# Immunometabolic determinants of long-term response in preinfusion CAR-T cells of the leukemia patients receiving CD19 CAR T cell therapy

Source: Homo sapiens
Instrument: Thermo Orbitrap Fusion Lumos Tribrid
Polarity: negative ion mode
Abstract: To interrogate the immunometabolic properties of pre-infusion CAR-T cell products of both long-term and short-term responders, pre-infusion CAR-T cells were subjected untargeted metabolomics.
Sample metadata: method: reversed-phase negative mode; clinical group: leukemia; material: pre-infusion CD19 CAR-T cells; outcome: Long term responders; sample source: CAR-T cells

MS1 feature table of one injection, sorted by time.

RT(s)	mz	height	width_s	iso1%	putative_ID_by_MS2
353	187.098	6.0e5	4	8	C9H15O4-
358	182.989	7.0e5	45	3	C3HF6O2-
378	138.020	5.3e5	13	6
380	201.115	3.4e5	4	-
400	291.008	3.7e5	38	7
401	134.047	1.2e6	106	-	Adenine, C5H5N5 [M-H]-
404	215.129	5.2e5	3	13
404	228.991	3.7e5	13	-
413	242.176	1.4e6	3	13	C13H24NO3-
416	152.036	3.9e5	5	9
421	279.008	4.5e5	6	-
426	229.145	6.1e5	3	13
427	202.090	6.3e5	5	-
428	246.981	4.2e5	5	-
430	208.061	3.8e5	3	12	C10H10NO4-
431	112.986	8.0e5	85	-	C2F3O2-
432	264.992	7.4e5	6	6
432	202.090	6.2e5	5	-
432	218.989	3.3e5	5	-
435	296.998	5.8e5	6	8
436	202.090	8.6e5	3	-
436	297.153	7.1e5	20	16	C16H25O3S-
438	308.998	4.9e5	23	-
439	323.014	4.1e5	64	-
440	202.058	4.8e5	12	-
441	278.988	4.7e5	6	-
443	207.102	4.1e5	3	-
444	202.090	1.1e6	12	-
446	355.021	4.1e5	53	-
446	339.008	3.7e5	72	-
447	240.991	9.9e5	3	6
447	243.160	8.2e5	3	14	C13H23O4-
447	247.000	4.6e5	42	-	C8H2F7O-
447	193.088	1.4e6	3	12
448	202.057	4.9e5	7	-
448	283.001	3.6e5	33	-
449	202.064	1.2e6	23	-
449	211.036	3.9e5	4	-
451	256.986	1.1e6	3	6
451	341.005	5.1e5	63	-
452	253.047	9.2e5	3	11
452	305.004	5.4e5	35	10
452	361.011	3.6e5	66	-
454	287.013	3.3e5	37	-
454	356.999	4.6e5	51	12
454	320.998	4.4e5	33	-
456	318.983	3.7e5	27	-
457	300.992	4.3e5	46	10
457	280.986	3.4e5	37	-
457	134.048	9.1e5	88	-	Adenine, C5H5N5 [M-H]-
458	202.058	6.2e5	4	-
459	314.989	5.0e5	4	-
460	202.090	1.6e6	16	-
460	284.997	3.8e5	52	-
461	274.977	7.8e5	3	-
462	332.999	3.4e5	49	-
464	202.058	7.9e5	8	-
464	379.001	3.9e5	58	-
464	353.005	3.4e5	46	-
464	202.061	7.9e5	9	-
465	202.064	1.6e6	5	-
466	338.989	4.0e5	22	-
466	279.007	3.4e5	37	-
466	293.176	6.6e5	3	19
466	257.176	4.4e5	3	-
466	374.990	3.8e5	29	-
469	387.027	3.9e5	47	-
470	325.010	3.7e5	30	-
470	415.022	3.5e5	60	-
471	373.011	5.6e5	49	-
471	322.995	4.1e5	38	-
471	420.252	3.8e5	3	-
471	317.004	3.3e5	48	-
471	374.246	1.1e6	3	22
471	337.010	3.7e5	36	-
471	202.473	3.5e5	7	-
474	256.022	4.3e5	7	-
474	298.944	3.2e6	4	4
475	202.473	3.8e5	3	-
476	417.229	3.5e5	4	23
478	201.682	3.7e5	6	-
479	401.006	3.9e5	72	-
479	202.090	1.9e6	17	-
481	239.129	1.2e6	3	13	C13H19O4-
481	195.140	1.0e6	3	13
482	202.061	1.2e6	9	-
482	417.018	3.6e5	50	-
482	405.018	5.2e5	48	-
482	355.001	4.4e5	33	-
483	433.012	3.9e5	61	-
484	431.185	6.4e5	3	-
484	358.996	4.6e5	58	-
488	194.083	6.4e5	3	-	C10H12NO3-
488	435.008	3.8e5	49	-
489	423.008	5.1e5	64	-
489	391.002	5.1e5	56	-
489	201.686	4.4e5	16	-
490	202.052	3.5e5	6	-
491	311.169	1.5e6	54	-	C17H27O3S-
491	399.008	3.4e5	61	-
492	415.002	3.7e5	50	-
493	202.061	1.3e6	7	-
493	437.024	4.6e5	52	-
493	372.992	3.6e5	25	-
495	202.055	6.5e5	9	-
498	202.093	2.0e6	42	-
499	202.060	1.1e6	3	-
499	202.473	5.3e5	11	-
500	469.030	3.8e5	55	-
502	112.986	1.3e6	78	-	C2F3O2-
502	455.015	4.7e5	64	-
504	201.686	7.1e5	3	-
505	178.292	4.3e5	2	-
505	202.473	5.7e5	3	-
507	202.056	1.3e6	7	-
508	178.292	3.7e5	3	-
509	202.099	1.1e6	15	-
509	202.064	3.3e6	14	-
510	291.161	4.7e5	3	-	C17H23O4-
510	473.005	3.5e5	58	-
511	201.684	7.6e5	6	-
511	202.040	7.8e5	4	-
511	202.109	5.5e5	2	-
511	202.116	4.1e5	6	-
511	201.352	3.8e5	14	-
511	202.122	3.5e5	5	-
512	202.096	1.2e6	22	-
512	202.475	6.1e5	12	62
513	802.563	1.7e6	61	-	PC 34:2, C42H80NO8P [M+HCOO]-
513	804.576	7.9e5	57	-
513	830.593	3.8e5	55	45	PC 36:2, C44H84NO8P [M+HCOO]-
514	112.986	1.4e6	6	-
515	202.090	3.7e6	51	-
515	202.106	4.8e5	22	-
515	202.088	2.4e6	5	-
516	201.686	5.7e5	6	-
516	178.292	3.6e5	3	-
517	202.061	1.3e6	7	-
517	500.280	5.5e5	3	30
518	202.103	9.5e5	3	-
518	803.566	9.1e5	55	-
518	828.578	4.0e5	61	46
518	487.021	3.8e5	73	-
518	805.581	3.8e5	40	-
518	202.064	2.7e6	9	-
520	201.683	6.3e5	6	-
521	239.068	1.6e7	3	11	C10H11N2O5-
522	202.056	8.8e5	11	-
523	202.472	5.5e5	9	53
524	202.476	4.5e5	3	-
525	202.049	4.8e5	14	-
527	112.986	1.5e6	7	-
528	202.064	2.1e6	11	-
529	233.155	4.5e5	3	18
529	178.293	3.8e5	5	-
532	201.682	4.2e5	2	-
532	112.986	1.6e6	11	-
532	117.929	4.5e5	57	-
539	202.473	3.6e5	7	-
542	201.686	5.3e5	13	-
543	100.934	5.0e5	20	-
543	132.924	3.9e5	22	-
544	202.476	4.6e5	3	-
544	202.090	2.0e6	4	-
545	202.051	3.7e5	4	-
548	202.064	1.9e6	25	-
548	115.921	8.6e5	27	-
548	202.473	5.1e5	6	-
552	202.100	4.8e5	7	-
553	250.145	2.0e6	3	16
557	202.061	9.9e5	12	-
557	202.058	7.2e5	13	-
557	202.093	1.4e6	3	-
557	202.475	4.8e5	4	-
563	202.055	3.8e5	9	-
564	100.934	8.9e5	22	-
565	115.921	1.1e6	11	-
567	202.093	1.2e6	2	-
567	201.684	5.8e5	2	-
573	116.929	4.5e6	77	-
573	115.921	1.5e6	9	-
574	144.924	1.5e6	24	-
574	100.934	1.2e6	9	-
574	202.096	5.7e5	4	-
575	201.684	4.3e5	2	-
577	116.929	5.0e6	37	-
581	231.932	5.4e5	4	-
581	248.974	4.4e5	3	-
583	115.921	1.7e6	9	-
583	144.924	1.7e6	9	-
583	132.924	9.6e5	27	-
583	202.058	6.7e5	2	-
587	202.090	1.6e6	7	-
588	100.934	1.5e6	14	-
589	182.989	5.1e6	119	3	C3HF6O2-
589	132.924	1.0e6	5	-
589	202.096	4.9e5	7	-
589	201.686	4.1e5	4	-
589	202.099	3.6e5	5	-
590	202.058	5.5e5	9	-
592	132.924	1.1e6	5	-
597	311.169	8.0e5	22	-
599	132.924	1.1e6	9	-
602	144.924	2.2e6	27	-
602	202.061	1.1e6	2	-
603	115.921	2.1e6	27	-
603	228.994	1.0e6	108	-	C4H3F6O4-
607	134.895	3.4e5	3	-
610	132.924	1.1e6	6	-
611	144.924	2.1e6	2	-
611	202.058	6.1e5	3	-
611	202.475	3.7e5	2	-
614	116.929	6.0e6	10	-
614	144.924	3.0e6	7	-
614	115.921	2.9e6	4	-
614	100.934	2.3e6	59	-
614	132.924	1.7e6	4	-
614	134.895	1.6e6	4	-
614	117.929	7.5e5	102	7
614	136.892	4.6e5	4	-
614	145.924	3.5e5	75	-
614	101.934	3.4e5	83	-
617	202.055	4.2e5	6	-
617	202.099	3.9e5	3	-
621	144.924	2.1e6	2	-
621	132.924	1.2e6	3	-
623	144.924	2.4e6	5	-
624	202.090	1.4e6	6	-
624	201.682	3.9e5	3	-
626	201.685	4.3e5	3	-
628	116.929	4.2e6	21	-
628	144.924	2.4e6	10	-
628	132.924	1.4e6	11	-
631	115.921	2.3e6	21	-
633	202.058	6.3e5	3	-
636	132.924	1.2e6	5	-
637	202.055	3.3e5	3	-
639	202.090	8.0e5	3	-
639	144.924	2.3e6	3	-
639	201.683	3.5e5	3	-
641	202.475	4.6e5	6	34
642	202.064	1.9e6	7	-
645	116.929	3.8e6	72	-
645	202.055	4.4e5	6	-
646	202.061	8.5e5	8	-
648	202.093	1.2e6	3	-
648	202.058	1.1e6	4	-
648	202.096	7.7e5	2	-
648	201.686	5.4e5	3	-
648	202.102	4.0e5	3	-
650	132.924	1.2e6	6	-
654	134.895	8.5e5	4	-
655	325.185	1.4e6	3	19
655	311.169	3.9e5	2	-
656	117.929	4.5e5	36	-
659	202.058	5.0e5	7	-
662	202.090	1.7e6	5	-
662	132.924	9.1e5	7	-
662	202.099	5.0e5	4	-
662	201.683	4.2e5	3	-
667	202.093	1.0e6	11	-
667	202.096	5.5e5	5	-
670	202.474	3.4e5	6	-
671	132.924	9.2e5	5	-
680	132.924	9.0e5	4	-
683	100.934	1.5e6	6	-
683	132.924	1.1e6	5	-
684	202.090	1.8e6	3	-
684	202.055	3.4e5	3	-
688	201.687	3.5e5	3	-
689	132.924	1.1e6	3	-
695	202.090	1.9e6	9	-
696	115.921	2.3e6	65	-
696	144.924	2.2e6	67	-
696	100.934	1.7e6	19	-
696	117.929	4.0e5	41	-
702	202.058	4.6e5	12	-
703	202.475	4.7e5	5	-
705	132.924	7.4e5	8	-
706	351.009	3.5e5	13	-
706	202.093	2.8e6	11	-
706	202.088	2.6e6	8	-
706	250.995	4.0e5	13	-
707	325.185	5.3e6	4	22	C18H29O3S-
707	202.096	1.6e6	11	-
707	170.988	4.4e5	12	-
707	391.003	3.9e5	15	-
707	373.012	3.8e5	14	-
707	410.163	3.8e5	4	-
708	202.477	6.4e5	11	-
708	202.106	5.1e5	12	-
708	341.005	4.6e5	16	-
708	358.996	4.1e5	14	-
708	291.008	3.9e5	17	-
708	336.993	3.6e5	12	-
708	300.993	3.5e5	14	-
708	278.974	3.5e5	9	-
708	389.006	3.4e5	13	-
708	218.989	5.1e5	11	-
708	268.986	4.3e5	13	-
708	369.000	4.2e5	13	-
708	357.000	3.6e5	14	-
709	146.966	3.6e6	13	-
709	308.999	5.1e5	13	-
709	326.990	3.6e5	13	-
709	202.099	1.3e6	11	-
709	144.992	9.7e5	12	-
709	226.995	6.6e5	13	-	C5H2F7O2-
709	180.034	5.4e5	11	-	C5H10NO4S-
709	176.998	4.5e5	13	-
710	265.148	6.2e6	3	13
710	202.090	4.7e6	12	-
710	202.061	2.2e6	5	-
710	201.683	1.0e6	3	-
710	130.993	9.4e5	11	-
710	202.052	7.7e5	3	-
710	202.102	6.8e5	12	-
710	259.002	4.4e5	15	-
710	350.126	3.8e5	3	-
710	192.990	3.6e5	14	-
710	194.989	7.5e5	13	-
711	180.990	4.7e5	11	-
711	162.983	4.5e5	11	-
711	201.685	9.0e5	7	-
711	201.352	4.3e5	11	-
711	202.809	4.3e5	11	-
712	311.169	9.2e5	11	-	C17H27O3S-
712	276.993	4.3e5	12	-
712	134.895	3.9e5	15	-
712	244.986	3.4e5	11	-
713	112.986	7.3e6	14	2	C2F3O2-
713	339.201	2.5e6	5	22
713	201.999	4.4e5	12	-
713	202.473	9.4e5	5	-
714	248.080	4.9e5	5	33
715	297.153	4.4e6	3	16	C16H25O3S-
715	129.976	1.0e6	7	-
715	808.313	6.0e5	4	-
715	119.947	4.0e5	4	-
715	197.964	3.8e5	7	-
715	202.039	4.4e5	6	-
715	885.552	4.4e5	3	59
715	333.938	4.0e5	4	-
715	365.141	3.6e5	4	-
717	248.961	1.4e6	5	5
717	316.948	1.1e6	4	-
717	384.936	7.2e5	4	-
717	134.047	4.5e5	20	-	Adenine, C5H5N5 [M-H]-
717	180.973	4.4e5	5	-
717	116.929	2.6e6	15	-
717	452.923	6.1e5	4	-
717	520.911	4.5e5	3	-
717	588.898	3.5e5	3	-
718	202.045	6.0e5	3	-
723	158.979	1.5e6	4	11
723	192.929	8.9e5	5	4
723	173.926	7.8e5	5	-
723	129.937	6.3e5	5	15
723	288.937	6.3e5	3	18
723	242.944	5.9e5	3	-
723	174.956	8.8e6	4	3
723	304.914	1.3e6	3	6
723	146.961	8.9e5	4	-
723	322.887	8.5e5	3	-
723	802.561	7.8e5	6	55
723	146.924	6.8e5	5	-
723	804.575	4.9e5	6	47
723	324.883	3.5e5	3	-
725	231.932	5.2e5	13	-
742	255.822	3.7e5	10	-
742	257.819	3.4e5	10	-
743	205.839	1.2e6	6	2
743	160.843	5.4e5	5	3
743	209.834	3.6e5	6	-
744	197.809	5.2e6	5	2
744	195.812	4.2e6	5	2
746	146.966	6.1e5	10	-
746	243.899	6.0e5	4	-
756	235.926	1.1e6	97	-
768	207.931	4.6e5	69	-
771	190.929	3.9e5	148	-
824	134.047	1.7e6	159	-	Adenine, C5H5N5 [M-H]-
855	151.071	3.4e5	169	-
